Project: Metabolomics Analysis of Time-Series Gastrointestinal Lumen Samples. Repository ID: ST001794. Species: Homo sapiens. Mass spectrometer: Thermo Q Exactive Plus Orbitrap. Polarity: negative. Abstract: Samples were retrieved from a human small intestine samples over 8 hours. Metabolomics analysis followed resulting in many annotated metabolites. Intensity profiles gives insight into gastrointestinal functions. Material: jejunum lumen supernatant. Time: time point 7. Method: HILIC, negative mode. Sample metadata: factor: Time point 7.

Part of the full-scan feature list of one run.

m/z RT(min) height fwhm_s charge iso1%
131.045 9.29 2.1e5 3 - -
185.055 9.29 1.9e5 5 1 7
377.167 9.29 1.4e5 2 1 17
229.043 9.29 1.2e5 2 - -
478.106 9.30 1.7e5 3 1 24
387.224 9.30 1.4e5 3 1 21
244.166 9.30 1.0e5 3 - -
112.984 9.31 4.7e5 3 - -
177.039 9.31 2.2e5 46 - -
129.018 9.31 1.7e5 3 - -
75.007 9.31 1.5e5 2 - -
147.028 9.32 5.1e5 2 - -
132.029 9.32 1.1e5 2 - -
202.082 9.32 4.0e5 2 1 7
549.166 9.32 9.6e4 3 1 21
361.135 9.32 9.1e4 8 1 16
236.022 9.33 4.7e5 4 1 6
111.007 9.33 1.1e5 2 - -
132.029 9.33 2.4e5 2 - -
341.108 9.33 2.2e5 9 1 13
297.072 9.33 1.0e5 3 1 10
434.188 9.33 8.6e4 3 1 22
289.115 9.34 2.3e5 3 1 13
188.066 9.34 2.1e5 3 1 6
91.058 9.34 1.6e5 3 - -
250.092 9.35 1.2e5 3 - -
270.120 9.35 8.6e4 5 1 14
112.984 9.36 4.0e5 3 - -
89.023 9.36 3.9e5 3 - -
387.113 9.36 3.5e5 5 1 13
363.151 9.36 3.3e5 3 1 16
129.018 9.36 1.7e5 6 - -
290.099 9.36 1.4e5 4 1 12
348.140 9.36 1.3e5 3 1 17
304.114 9.36 1.1e5 5 1 12
477.164 9.36 9.6e4 4 - -
147.028 9.37 4.7e5 3 - -
293.087 9.38 1.2e5 11 - -
134.041 9.38 2.3e5 5 - -
176.055 9.38 1.8e5 4 - -
105.018 9.38 1.2e5 7 - -
275.976 9.38 9.0e4 12 - -
75.007 9.39 1.5e5 2 - -
487.095 9.39 8.8e4 2 1 13
415.145 9.40 2.3e5 2 1 16
551.201 9.40 2.0e5 3 1 21
451.121 9.40 1.9e5 3 1 16
332.109 9.40 1.8e5 5 - -
529.137 9.40 8.4e4 3 1 23
161.055 9.41 5.5e5 3 1 5
202.082 9.41 3.1e5 3 1 6
111.007 9.41 1.4e5 3 - -
75.007 9.42 1.6e5 2 - -
132.029 9.43 4.3e5 6 - -
91.058 9.43 2.4e5 5 - -
96.968 9.43 3.7e5 2 - -
136.051 9.43 1.9e5 18 - -
78.957 9.44 1.7e5 2 - -
89.023 9.45 3.6e5 1 - -
308.098 9.45 8.7e4 8 1 13
261.072 9.45 3.7e5 3 1 10
273.120 9.45 2.7e5 3 1 10
303.130 9.45 1.8e5 3 1 10
132.029 9.46 4.4e5 2 - -
112.984 9.46 4.1e5 9 - -
262.104 9.46 1.9e5 5 1 11
225.098 9.46 1.1e5 3 - -
319.125 9.47 9.0e4 5 1 16
192.022 9.48 1.6e5 16 - -
111.007 9.48 1.4e5 3 1 9
293.044 9.48 1.4e5 3 - -
255.007 9.48 8.1e4 7 - -
274.104 9.49 3.8e5 2 1 12
100.932 9.49 1.0e5 8 - -
78.957 9.49 3.4e5 8 - -
116.927 9.49 1.2e5 5 - -
164.956 9.49 8.5e4 8 - -
233.077 9.50 5.8e5 3 1 9
377.130 9.50 1.7e5 2 1 22
129.018 9.50 1.5e5 10 - -
270.156 9.50 1.1e5 3 1 12
371.118 9.50 9.3e4 3 - -
209.029 9.50 9.2e4 26 - -
89.023 9.50 3.8e5 4 - -
163.023 9.50 1.8e5 16 - -
334.125 9.50 8.1e4 3 - -
132.029 9.51 3.6e5 7 - -
246.072 9.51 2.6e5 3 1 7
232.093 9.52 4.3e5 2 1 9
289.115 9.52 9.9e4 3 - -
131.033 9.52 9.7e4 21 - -
347.120 9.53 2.0e5 3 1 12
215.066 9.53 9.9e4 3 - -
188.066 9.54 4.3e5 3 1 7
335.074 9.54 2.9e5 3 1 12
420.172 9.55 9.8e4 3 1 14
194.037 9.56 2.1e5 15 1 23
327.092 9.56 1.3e5 4 - -
318.093 9.56 9.7e4 3 - -
403.157 9.56 8.2e4 2 - -
154.061 9.56 4.6e5 2 - -
317.109 9.56 2.3e5 3 1 12
292.114 9.56 1.5e5 2 - -
383.118 9.56 1.0e5 3 1 19
357.103 9.57 7.9e4 5 - -
112.984 9.57 3.3e5 2 - -
261.072 9.57 2.1e5 5 1 10
75.007 9.57 2.1e5 9 - -
242.150 9.57 8.7e4 7 - -
134.041 9.58 1.8e5 7 - -
91.058 9.59 1.7e5 4 - -
310.113 9.59 8.9e4 3 - -
290.099 9.60 2.7e5 3 1 11
179.141 9.60 2.3e5 3 - -
255.109 9.60 2.1e5 3 1 11
347.215 9.60 1.9e5 2 1 15
174.100 9.60 1.8e5 3 - -
113.023 9.60 1.3e5 24 - -
158.086 9.60 1.3e5 8 - -
272.088 9.60 1.2e5 3 - -
156.076 9.60 1.1e5 3 1 8
105.018 9.60 1.1e5 14 - -
138.125 9.60 1.0e5 3 - -
260.088 9.61 5.4e5 2 1 11
89.023 9.61 4.8e5 6 - -
241.091 9.61 2.0e5 7 1 10
171.040 9.61 1.2e5 4 - -
296.098 9.61 1.2e5 3 1 16
243.061 9.62 9.1e4 6 - -
289.115 9.62 8.2e4 4 - -
241.011 9.62 5.2e5 2 1 9
96.968 9.62 4.8e5 5 - -
549.166 9.64 6.3e5 2 1 20
349.135 9.64 9.7e4 3 1 15
347.120 9.65 2.0e5 3 1 12
89.023 9.66 4.2e5 4 - -
245.088 9.66 3.4e5 2 1 8
101.023 9.66 1.5e5 37 - -
116.024 9.66 8.3e4 177 - -
147.028 9.67 3.8e5 10 - -
248.088 9.67 1.7e5 2 - -
129.018 9.67 1.3e5 11 - -
211.082 9.67 1.3e5 3 1 21
293.098 9.67 9.4e4 17 - -
103.002 9.67 8.6e4 39 - -
153.147 9.67 4.3e5 2 1 7
149.044 9.67 4.1e5 10 1 7
112.984 9.67 3.8e5 3 - -
209.065 9.67 3.4e5 21 1 8
136.032 9.67 3.4e5 7 - -
75.007 9.67 2.6e5 23 - -
237.061 9.67 2.6e5 28 - -
78.957 9.67 2.0e5 6 - -
213.084 9.67 1.8e5 3 1 11
87.007 9.67 1.6e5 32 - -
163.023 9.67 1.6e5 31 - -
332.031 9.67 1.4e5 3 - -
223.045 9.67 1.3e5 44 - -
318.093 9.67 1.2e5 3 1 7
160.095 9.67 1.1e5 8 - -
132.029 9.68 2.9e5 3 - -
376.146 9.68 1.2e5 2 1 15
406.156 9.68 1.1e5 2 - -
225.098 9.69 1.9e5 2 - -
346.136 9.69 9.3e4 2 - -
305.109 9.70 1.0e5 2 - -
373.147 9.70 8.9e4 2 - -
320.109 9.70 1.7e5 3 - -
275.099 9.70 1.1e5 3 1 8
316.125 9.70 8.1e4 3 - -
89.023 9.71 3.8e5 2 - -
374.130 9.71 1.0e5 2 - -
539.137 9.72 2.9e5 2 1 21
503.160 9.72 2.6e5 2 1 24
695.223 9.72 2.4e5 2 1 27
669.208 9.72 1.8e5 2 1 25
639.194 9.72 1.6e5 2 1 28
283.104 9.72 1.0e5 3 1 8
601.137 9.72 9.7e4 2 - -
617.154 9.72 8.9e4 2 1 22
697.202 9.72 7.9e4 2 - -
258.038 9.72 4.1e5 2 - -
133.094 9.72 1.8e5 3 - -
404.141 9.73 1.3e5 3 1 14
244.141 9.73 8.5e4 3 - -
478.178 9.74 3.3e5 2 1 21
247.056 9.75 8.5e4 4 - -
242.077 9.75 8.3e4 3 - -
319.125 9.75 8.1e4 2 - -
278.098 9.76 3.2e5 2 1 13
89.023 9.76 4.2e5 4 - -
132.866 9.76 1.2e5 6 - -
112.984 9.77 4.1e5 4 - -
282.120 9.77 1.7e5 3 1 12
96.968 9.77 3.1e5 9 - -
219.061 9.77 9.4e4 5 - -
154.061 9.78 2.2e5 5 - -
201.050 9.78 1.6e5 5 1 8
216.134 9.78 1.0e5 3 1 12
112.984 9.79 4.1e5 1 - -
